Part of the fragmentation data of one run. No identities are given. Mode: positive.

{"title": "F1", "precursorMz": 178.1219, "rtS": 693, "peak_list": [[114.980,5],[119.050,14],[119.074,7],[125.080,6],[133.079,7],[150.108,9],[153.935,5],[178.125,100]]}

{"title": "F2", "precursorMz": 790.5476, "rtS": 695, "peak_list": [[164.009,11],[184.074,100],[185.076,11],[603.530,13],[605.550,40],[606.551,17],[649.521,11],[787.608,15],[788.522,21],[790.545,22]]}

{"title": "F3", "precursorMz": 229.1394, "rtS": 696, "peak_list": [[85.041,8],[145.933,6],[158.957,5],[173.067,4],[186.975,9],[187.123,4],[189.108,4],[190.125,7],[213.148,4],[229.142,100]]}

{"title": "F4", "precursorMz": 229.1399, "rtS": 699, "peak_list": [[132.100,5],[163.956,9],[181.975,6],[184.890,3],[187.113,5],[189.046,5],[203.019,5],[204.984,6],[210.112,3],[229.140,100]]}

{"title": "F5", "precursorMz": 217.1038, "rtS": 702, "peak_list": [[135.908,4],[148.090,6],[151.941,6],[159.081,6],[161.136,10],[176.963,12],[189.122,6],[198.909,5],[217.104,100]]}

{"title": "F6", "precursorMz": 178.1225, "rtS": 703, "peak_list": [[119.048,8],[137.107,6],[148.073,9],[178.124,100]]}

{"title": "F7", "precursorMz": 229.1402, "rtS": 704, "peak_list": [[121.966,6],[145.952,6],[148.100,5],[150.070,6],[184.887,8],[186.945,7],[186.982,5],[202.895,5],[211.118,5],[229.142,100]]}

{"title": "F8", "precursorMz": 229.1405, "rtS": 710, "peak_list": [[102.962,5],[116.954,7],[119.975,14],[136.078,5],[163.963,6],[181.970,7],[186.976,7],[189.113,5],[189.140,4],[229.140,100]]}

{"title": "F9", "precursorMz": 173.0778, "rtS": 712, "peak_list": [[130.059,13],[166.880,10],[173.077,100]]}

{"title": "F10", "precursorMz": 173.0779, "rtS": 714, "peak_list": [[90.976,15],[130.061,58],[132.992,17],[173.075,100]]}

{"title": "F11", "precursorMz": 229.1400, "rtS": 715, "peak_list": [[119.972,6],[145.954,9],[146.118,12],[148.087,16],[165.960,7],[170.071,7],[181.967,6],[188.134,8],[189.011,6],[229.142,100]]}

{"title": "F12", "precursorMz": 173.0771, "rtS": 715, "peak_list": [[130.037,6],[130.061,27],[131.060,5],[131.079,3],[173.076,100]]}

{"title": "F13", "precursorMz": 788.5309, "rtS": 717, "peak_list": [[184.072,100],[185.075,8],[603.534,14],[604.538,8],[605.549,36],[606.549,12],[628.592,17],[649.511,5],[786.520,11],[786.599,16]]}

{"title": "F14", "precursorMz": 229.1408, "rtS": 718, "peak_list": [[119.978,9],[124.087,6],[129.975,4],[131.971,4],[145.956,10],[147.953,4],[189.110,5],[211.126,8],[211.916,7],[229.140,100]]}

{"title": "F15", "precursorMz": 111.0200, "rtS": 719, "peak_list": [[87.006,16],[88.005,25],[89.001,32],[93.002,12],[97.010,100],[98.000,18],[100.013,29],[103.094,14],[107.012,29],[109.020,50]]}

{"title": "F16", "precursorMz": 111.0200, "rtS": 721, "peak_list": [[88.006,64],[97.009,50],[98.010,26],[100.012,40],[106.013,100],[107.018,20],[109.021,25]]}

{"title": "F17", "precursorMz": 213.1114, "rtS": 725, "peak_list": [[195.119,7],[213.114,100]]}

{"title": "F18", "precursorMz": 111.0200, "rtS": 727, "peak_list": [[88.005,100],[88.997,20],[93.003,28],[97.010,91],[105.014,24],[106.014,64],[109.018,26]]}

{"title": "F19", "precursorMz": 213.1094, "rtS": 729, "peak_list": [[125.966,9],[130.089,16],[135.094,4],[153.103,10],[173.069,7],[213.110,100]]}

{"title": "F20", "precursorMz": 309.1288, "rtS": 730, "peak_list": [[121.032,11],[133.087,7],[207.052,7],[238.893,7],[264.152,10],[280.295,6],[288.106,8],[291.192,9],[307.151,7],[309.130,100]]}

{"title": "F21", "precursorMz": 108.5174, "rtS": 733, "peak_list": [[97.513,31],[97.956,21],[100.510,19],[108.518,100]]}

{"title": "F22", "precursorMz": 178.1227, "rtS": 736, "peak_list": [[91.056,12],[118.053,11],[118.082,19],[119.055,8],[121.075,9],[136.086,19],[137.092,7],[147.078,9],[150.105,9],[178.125,100]]}

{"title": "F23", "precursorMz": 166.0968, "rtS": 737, "peak_list": [[84.043,9],[120.075,8],[123.093,19],[124.086,58],[125.065,9],[125.083,6],[126.109,4],[148.088,21],[150.073,8],[166.094,100]]}

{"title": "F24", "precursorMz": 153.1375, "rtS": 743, "peak_list": [[96.082,5],[153.139,100]]}

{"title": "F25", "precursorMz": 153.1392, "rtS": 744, "peak_list": [[136.051,8],[153.136,100]]}

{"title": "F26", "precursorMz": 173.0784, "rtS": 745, "peak_list": [[130.062,25],[144.055,6],[173.077,100]]}

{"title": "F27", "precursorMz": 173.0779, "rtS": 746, "peak_list": [[130.060,15],[157.073,4],[173.077,100]]}

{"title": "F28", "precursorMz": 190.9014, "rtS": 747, "peak_list": [[123.053,100],[123.933,88],[138.094,62],[163.129,79],[172.044,62]]}

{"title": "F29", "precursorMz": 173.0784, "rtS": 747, "peak_list": [[130.059,19],[130.096,3],[131.065,3],[133.931,5],[158.066,3],[173.077,100]]}

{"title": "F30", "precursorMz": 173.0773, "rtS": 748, "peak_list": [[120.982,5],[130.060,17],[151.943,4],[173.080,100]]}

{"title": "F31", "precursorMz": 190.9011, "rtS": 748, "peak_list": [[104.992,37],[107.059,100],[122.965,34],[125.072,34],[145.077,36],[148.084,48],[152.091,44],[162.124,41],[167.059,40],[167.963,33]]}

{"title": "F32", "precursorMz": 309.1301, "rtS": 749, "peak_list": [[140.962,9],[142.050,8],[162.907,7],[162.998,11],[246.022,11],[251.122,8],[270.093,8],[288.106,8],[307.160,8],[309.129,100]]}

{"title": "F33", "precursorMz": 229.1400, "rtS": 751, "peak_list": [[119.976,4],[142.993,4],[145.929,3],[145.956,6],[149.071,5],[160.963,2],[163.963,11],[186.984,9],[211.112,2],[229.142,100]]}

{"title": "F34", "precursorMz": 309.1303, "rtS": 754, "peak_list": [[103.075,15],[177.039,10],[190.016,10],[250.121,10],[256.088,13],[277.992,12],[307.125,16],[307.154,14],[307.186,16],[309.134,100]]}

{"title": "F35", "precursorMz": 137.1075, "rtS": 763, "peak_list": [[118.063,7],[137.106,100]]}

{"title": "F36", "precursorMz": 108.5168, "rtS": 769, "peak_list": [[99.512,100],[100.509,96]]}

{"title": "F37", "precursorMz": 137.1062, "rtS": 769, "peak_list": [[80.948,8],[116.970,12],[137.106,100]]}

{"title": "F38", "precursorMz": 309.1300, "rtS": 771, "peak_list": [[90.979,16],[195.116,19],[244.027,7],[244.090,7],[267.051,5],[285.001,5],[309.127,100]]}

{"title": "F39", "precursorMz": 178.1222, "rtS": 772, "peak_list": [[84.052,11],[119.051,51],[123.093,10],[135.924,13],[136.107,12],[137.109,7],[138.100,24],[147.049,6],[171.949,11],[178.124,100]]}

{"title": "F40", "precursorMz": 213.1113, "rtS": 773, "peak_list": [[103.097,4],[125.097,5],[128.031,5],[130.086,11],[172.114,4],[173.097,5],[179.098,5],[213.113,100]]}

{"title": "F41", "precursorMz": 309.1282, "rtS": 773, "peak_list": [[82.948,8],[143.084,6],[189.114,8],[215.105,5],[232.082,11],[243.924,12],[250.082,6],[291.165,13],[298.986,13],[309.131,100]]}

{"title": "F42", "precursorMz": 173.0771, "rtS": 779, "peak_list": [[130.060,16],[133.929,5],[173.077,100]]}

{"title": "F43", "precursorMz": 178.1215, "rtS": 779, "peak_list": [[116.971,5],[119.047,12],[138.096,11],[153.938,3],[154.996,5],[162.027,4],[171.947,7],[178.124,100]]}

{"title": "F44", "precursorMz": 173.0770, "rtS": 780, "peak_list": [[130.061,18],[132.071,5],[141.982,7],[145.078,14],[153.007,9],[173.077,100]]}

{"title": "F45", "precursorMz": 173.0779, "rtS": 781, "peak_list": [[113.060,3],[130.060,16],[149.967,3],[173.077,100]]}

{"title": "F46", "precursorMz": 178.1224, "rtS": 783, "peak_list": [[91.960,9],[119.044,15],[137.107,13],[153.935,11],[178.125,100]]}

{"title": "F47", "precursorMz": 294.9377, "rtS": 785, "peak_list": [[90.975,22],[142.066,8],[158.962,36],[184.069,11],[226.032,11],[226.950,100],[236.129,8],[254.103,28],[270.981,8],[293.203,19]]}

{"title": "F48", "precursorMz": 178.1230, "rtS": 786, "peak_list": [[91.969,76],[108.948,53],[119.084,82],[120.052,100],[133.977,47],[134.072,44],[135.067,74],[135.925,65],[136.090,100],[155.929,85]]}

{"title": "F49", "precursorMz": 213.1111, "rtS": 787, "peak_list": [[130.090,5],[130.952,8],[195.128,5],[196.088,5],[213.111,100]]}

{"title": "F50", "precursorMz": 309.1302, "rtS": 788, "peak_list": [[85.103,11],[90.974,12],[109.098,15],[111.080,11],[205.102,11],[222.130,11],[226.938,12],[270.895,14],[272.940,10],[309.132,100]]}

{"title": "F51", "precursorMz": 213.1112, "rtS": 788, "peak_list": [[130.085,10],[131.027,11],[173.098,16],[213.114,100]]}

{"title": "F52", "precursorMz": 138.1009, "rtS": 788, "peak_list": [[97.074,6],[122.082,7],[138.102,100]]}

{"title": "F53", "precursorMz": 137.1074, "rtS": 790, "peak_list": [[109.072,9],[117.965,7],[121.090,9],[133.973,5],[137.110,100]]}

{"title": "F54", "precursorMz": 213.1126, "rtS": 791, "peak_list": [[104.005,7],[117.958,9],[172.069,7],[173.098,5],[213.113,100]]}

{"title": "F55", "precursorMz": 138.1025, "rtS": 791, "peak_list": [[79.018,11],[138.102,100]]}

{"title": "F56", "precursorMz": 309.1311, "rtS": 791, "peak_list": [[82.948,12],[181.983,10],[200.906,8],[207.128,8],[207.887,13],[239.120,10],[243.951,9],[277.227,14],[307.181,11],[309.130,100]]}

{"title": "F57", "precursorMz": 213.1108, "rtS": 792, "peak_list": [[130.087,12],[172.073,7],[185.069,8],[186.005,6],[213.112,100]]}

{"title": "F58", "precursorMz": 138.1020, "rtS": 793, "peak_list": [[116.972,10],[120.032,11],[138.101,100]]}

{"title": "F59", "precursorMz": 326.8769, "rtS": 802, "peak_list": [[90.977,96],[158.964,100],[189.013,19],[210.886,20],[238.874,16],[243.893,23],[246.896,22],[261.897,48],[279.897,20],[286.911,22]]}

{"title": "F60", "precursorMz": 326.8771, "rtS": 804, "peak_list": [[90.977,91],[158.965,100],[185.893,13],[190.901,23],[261.894,54],[265.144,14],[281.848,13],[281.906,22],[284.147,17],[305.921,14]]}

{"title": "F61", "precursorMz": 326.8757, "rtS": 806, "peak_list": [[90.977,90],[158.963,100],[220.866,18],[243.885,21],[253.876,13],[261.891,31],[279.901,21],[280.900,17],[284.932,13],[302.919,16]]}

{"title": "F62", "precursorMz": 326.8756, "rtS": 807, "peak_list": [[90.977,100],[138.024,14],[158.960,60],[176.954,12],[190.902,9],[228.892,16],[261.895,22],[263.890,22],[286.308,11],[300.895,10]]}

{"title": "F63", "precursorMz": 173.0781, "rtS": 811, "peak_list": [[90.973,8],[130.069,5],[133.021,5],[173.079,100]]}

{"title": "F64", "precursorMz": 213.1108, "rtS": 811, "peak_list": [[130.067,5],[130.087,12],[172.060,6],[172.081,9],[174.086,6],[195.131,8],[213.112,100]]}

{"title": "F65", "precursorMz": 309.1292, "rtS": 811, "peak_list": [[82.944,13],[90.974,9],[111.041,9],[140.977,9],[197.038,14],[226.026,11],[228.020,17],[256.258,12],[284.023,10],[309.131,100]]}

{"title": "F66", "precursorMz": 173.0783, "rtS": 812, "peak_list": [[106.948,3],[130.060,13],[156.066,3],[173.078,100]]}

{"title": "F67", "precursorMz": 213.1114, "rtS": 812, "peak_list": [[110.092,4],[129.045,5],[130.089,4],[154.046,5],[170.194,5],[197.110,4],[213.111,100]]}

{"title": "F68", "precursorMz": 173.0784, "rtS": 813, "peak_list": [[131.075,3],[142.971,4],[173.079,100]]}

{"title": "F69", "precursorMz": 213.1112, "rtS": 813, "peak_list": [[119.065,5],[144.080,7],[154.096,8],[173.003,9],[173.093,10],[199.972,12],[213.109,100]]}

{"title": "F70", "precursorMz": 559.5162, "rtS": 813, "peak_list": [[90.975,3],[158.948,2],[158.970,3],[226.777,3],[226.948,4],[299.127,2],[313.190,2],[395.244,2],[556.513,2],[559.519,100]]}

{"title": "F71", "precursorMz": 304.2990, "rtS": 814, "peak_list": [[90.976,13],[101.071,8],[104.011,10],[158.962,9],[171.984,7],[202.147,7],[212.238,17],[218.123,7],[302.319,8],[304.303,100]]}

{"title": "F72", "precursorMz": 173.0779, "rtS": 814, "peak_list": [[113.025,5],[113.077,7],[130.056,6],[131.084,4],[133.077,3],[145.075,6],[151.939,4],[157.063,2],[173.080,100]]}

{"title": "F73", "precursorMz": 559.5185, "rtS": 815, "peak_list": [[137.086,3],[158.960,4],[172.025,3],[178.117,4],[235.068,3],[326.889,3],[494.931,3],[551.359,3],[556.619,5],[559.518,100]]}

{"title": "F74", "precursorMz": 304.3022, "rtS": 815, "peak_list": [[91.056,28],[113.058,7],[168.039,7],[201.109,5],[201.807,7],[212.236,21],[216.925,7],[236.988,4],[261.146,7],[304.302,100]]}

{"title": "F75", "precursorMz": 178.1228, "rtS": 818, "peak_list": [[119.048,7],[132.999,4],[136.084,13],[137.056,9],[137.913,7],[150.099,8],[151.126,15],[162.095,9],[178.121,100]]}

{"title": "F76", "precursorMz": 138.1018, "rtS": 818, "peak_list": [[137.081,13],[137.105,83],[137.986,14],[138.051,14],[138.099,100]]}

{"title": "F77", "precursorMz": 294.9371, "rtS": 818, "peak_list": [[90.978,73],[91.979,22],[123.079,11],[137.082,12],[158.964,65],[168.036,14],[226.921,13],[226.949,100],[254.136,11],[293.277,12]]}

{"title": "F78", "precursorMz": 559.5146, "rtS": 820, "peak_list": [[101.069,3],[135.004,4],[165.064,3],[255.127,3],[294.938,4],[350.973,4],[357.765,5],[383.144,3],[556.212,3],[559.515,100]]}

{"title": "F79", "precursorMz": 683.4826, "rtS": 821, "peak_list": [[90.980,4],[614.573,5],[615.494,100],[616.399,8],[616.500,37],[617.490,5],[618.507,9],[663.482,4],[680.546,5],[683.486,5]]}

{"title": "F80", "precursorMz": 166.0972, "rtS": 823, "peak_list": [[107.058,7],[124.085,62],[125.076,12],[139.097,7],[150.053,6],[166.100,100]]}

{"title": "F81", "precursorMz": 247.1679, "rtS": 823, "peak_list": [[124.086,100],[148.090,30],[160.044,12],[162.997,10],[165.112,14],[173.079,11],[188.992,10],[203.136,13],[230.107,10],[247.171,60]]}

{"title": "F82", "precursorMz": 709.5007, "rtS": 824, "peak_list": [[641.507,100],[642.517,37],[643.507,8],[705.805,13],[706.127,25],[706.472,17],[706.580,6],[707.166,12],[707.441,19],[709.491,6]]}

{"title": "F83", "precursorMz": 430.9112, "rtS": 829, "peak_list": [[90.977,21],[158.965,45],[190.865,16],[226.909,29],[226.949,100],[297.994,22],[362.920,46],[428.297,22],[429.249,18],[429.317,53]]}

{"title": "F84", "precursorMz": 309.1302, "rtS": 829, "peak_list": [[90.976,9],[122.061,6],[140.070,10],[164.937,9],[187.091,6],[197.049,7],[224.912,11],[226.949,10],[242.901,10],[309.132,100]]}

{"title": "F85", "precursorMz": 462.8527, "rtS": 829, "peak_list": [[90.978,37],[158.963,27],[184.886,16],[226.952,100],[228.947,12],[294.938,18],[344.315,15],[415.389,13],[438.272,18],[461.009,12]]}

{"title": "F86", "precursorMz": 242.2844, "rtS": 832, "peak_list": [[80.948,11],[85.101,11],[90.974,11],[115.964,12],[116.968,10],[145.067,10],[179.978,12],[184.981,14],[186.123,11],[242.287,100]]}

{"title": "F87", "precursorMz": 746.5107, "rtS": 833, "peak_list": [[164.007,30],[184.075,60],[528.345,17],[605.551,39],[609.526,15],[657.370,15],[703.455,19],[705.492,19],[744.098,22],[746.511,100]]}

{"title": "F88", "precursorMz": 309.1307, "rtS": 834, "peak_list": [[82.945,10],[90.966,14],[172.023,11],[174.997,17],[175.029,9],[236.092,12],[267.055,15],[268.985,11],[273.142,12],[309.128,100]]}

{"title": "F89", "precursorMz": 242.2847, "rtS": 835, "peak_list": [[143.966,9],[184.980,10],[193.963,7],[197.991,9],[200.992,7],[216.120,11],[228.890,9],[233.908,14],[238.879,15],[242.281,100]]}

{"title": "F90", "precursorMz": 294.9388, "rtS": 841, "peak_list": [[90.976,74],[158.964,88],[172.086,16],[190.097,8],[226.910,16],[226.948,100],[235.097,8],[235.169,9],[252.967,9],[286.774,9]]}

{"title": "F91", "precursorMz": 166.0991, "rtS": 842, "peak_list": [[80.943,9],[97.080,10],[104.993,8],[108.063,6],[124.088,98],[125.088,11],[125.103,11],[127.051,7],[137.969,14],[166.100,100]]}

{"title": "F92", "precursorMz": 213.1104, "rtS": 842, "peak_list": [[87.093,6],[153.106,5],[157.990,4],[173.088,7],[195.067,6],[213.113,100]]}

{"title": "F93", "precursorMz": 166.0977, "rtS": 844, "peak_list": [[118.950,10],[124.036,8],[124.085,100],[125.074,15],[126.091,8],[137.022,12],[137.103,7],[148.089,26],[149.086,10],[166.099,98]]}

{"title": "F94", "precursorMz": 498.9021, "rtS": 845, "peak_list": [[101.069,10],[158.961,41],[191.921,13],[226.950,100],[234.129,11],[271.115,13],[294.940,17],[361.270,13],[456.829,10],[496.509,29]]}

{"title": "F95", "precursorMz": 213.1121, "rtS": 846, "peak_list": [[130.061,7],[130.083,6],[172.081,5],[185.978,5],[196.107,4],[211.094,5],[213.110,100]]}

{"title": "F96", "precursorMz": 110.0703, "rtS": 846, "peak_list": [[93.002,22],[97.010,24],[110.071,100]]}

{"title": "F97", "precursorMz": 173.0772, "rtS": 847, "peak_list": [[113.069,11],[143.974,6],[173.076,100]]}

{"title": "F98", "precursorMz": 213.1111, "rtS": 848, "peak_list": [[121.963,5],[130.085,5],[145.084,5],[160.084,5],[173.103,9],[194.080,4],[211.100,3],[213.112,100]]}

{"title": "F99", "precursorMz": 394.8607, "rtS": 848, "peak_list": [[90.976,17],[158.961,43],[203.030,10],[211.933,9],[226.951,100],[227.949,13],[379.322,12],[393.106,12],[393.150,11],[393.211,14]]}

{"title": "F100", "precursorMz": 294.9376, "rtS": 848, "peak_list": [[85.101,7],[90.977,59],[133.972,6],[158.964,79],[200.936,7],[225.108,7],[226.952,100],[227.954,7],[251.872,5],[293.104,8]]}

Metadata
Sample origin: Mus musculus
Acquired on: maXis
Preparation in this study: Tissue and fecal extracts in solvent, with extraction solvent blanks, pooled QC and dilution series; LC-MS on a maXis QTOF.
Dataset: CalTech murine model autism study
